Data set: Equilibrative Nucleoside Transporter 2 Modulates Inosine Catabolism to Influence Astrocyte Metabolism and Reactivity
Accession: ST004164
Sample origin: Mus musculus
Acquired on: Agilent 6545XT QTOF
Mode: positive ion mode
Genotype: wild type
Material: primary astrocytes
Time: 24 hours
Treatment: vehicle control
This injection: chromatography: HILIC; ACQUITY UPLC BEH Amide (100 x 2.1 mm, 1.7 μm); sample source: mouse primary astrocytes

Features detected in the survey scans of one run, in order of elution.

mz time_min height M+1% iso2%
165.090 2.57 3.5e2 - -
100.040 2.58 1.0e3 - -
115.123 2.58 9.0e2 - -
196.144 2.58 7.8e2 - -
155.070 2.58 6.8e2 - -
110.096 2.58 5.8e2 - -
96.080 2.58 4.6e2 - -
215.102 2.58 4.4e2 - -
99.055 2.58 3.9e2 - -
313.187 2.58 3.8e2 - -
117.110 2.58 3.3e2 - -
204.086 2.59 9.6e2 - -
73.085 2.59 4.1e2 - -
132.011 2.59 3.0e2 - -
283.069 2.59 1.1e3 - -
415.070 2.59 9.4e2 - -
155.081 2.59 8.0e2 - -
74.060 2.59 5.5e2 - -
96.068 2.59 5.4e2 - -
568.157 2.59 5.3e2 - -
155.108 2.59 4.5e2 - -
88.076 2.59 4.0e2 - -
137.070 2.59 3.5e2 - -
100.076 2.60 8.7e2 - -
219.097 2.60 8.3e2 - -
144.065 2.60 8.1e2 - -
169.086 2.60 7.9e2 - -
228.192 2.60 7.0e2 - -
176.091 2.60 6.9e2 - -
173.091 2.60 5.9e2 - -
276.144 2.60 5.7e2 - -
126.055 2.60 5.6e2 - -
98.060 2.60 5.4e2 - -
171.101 2.60 3.2e2 - -
129.066 2.60 3.1e2 - -
121.101 2.61 7.6e2 - -
183.102 2.61 7.2e2 - -
231.025 2.61 7.0e2 - -
160.097 2.61 4.9e2 - -
73.064 2.61 4.5e2 - -
393.286 2.61 3.7e2 - -
127.111 2.61 2.9e2 - -
303.184 2.62 1.1e3 - -
436.089 2.62 7.0e2 - -
124.085 2.62 5.5e2 - -
93.034 2.62 5.2e2 - -
181.123 2.62 4.9e2 - -
218.113 2.62 4.3e2 - -
142.122 2.62 4.1e2 - -
267.158 2.62 2.7e2 - -
95.086 2.63 1.1e3 - -
99.044 2.63 1.1e3 - -
156.138 2.63 7.6e2 - -
194.101 2.63 6.8e2 - -
454.220 2.63 6.4e2 - -
137.097 2.63 6.1e2 - -
417.094 2.63 5.4e2 - -
447.343 2.63 2.9e2 - -
109.101 2.64 8.3e2 - -
128.070 2.64 8.1e2 - -
109.064 2.64 7.3e2 - -
195.138 2.64 4.7e2 - -
166.071 2.64 3.7e2 - -
199.983 2.64 3.4e2 - -
185.118 2.64 3.1e2 - -
140.069 2.65 7.4e2 - -
152.070 2.65 6.4e2 - -
211.133 2.65 3.8e2 - -
123.116 2.66 5.3e2 - -
155.070 2.66 4.9e2 - -
144.927 2.66 3.7e2 - -
250.986 2.66 3.6e2 - -
178.086 2.67 1.0e3 - -
342.194 2.67 8.6e2 - -
111.080 2.67 7.9e2 - -
222.112 2.67 7.1e2 - -
143.117 2.67 6.9e2 - -
421.328 2.67 4.0e2 - -
167.107 2.68 9.3e2 - -
127.075 2.68 6.7e2 - -
81.045 2.68 5.7e2 - -
260.069 2.68 4.8e2 - -
123.054 2.69 1.2e3 - -
99.055 2.69 5.1e2 - -
139.094 2.69 3.9e2 - -
110.060 2.69 3.3e2 - -
180.102 2.69 3.1e2 - -
251.982 2.70 4.5e2 - -
295.000 2.72 6.6e2 - -
200.174 2.72 3.4e2 - -
545.027 2.73 7.6e2 - -
670.041 2.73 5.7e2 - -
501.064 2.74 8.7e2 - -
626.078 2.74 5.4e2 - -
376.050 2.74 4.2e2 - -
253.032 2.74 2.5e2 - -
194.117 2.74 9.4e2 - -
163.976 2.74 8.5e2 - -
273.017 2.74 8.1e2 - -
127.024 2.74 8.1e2 - -
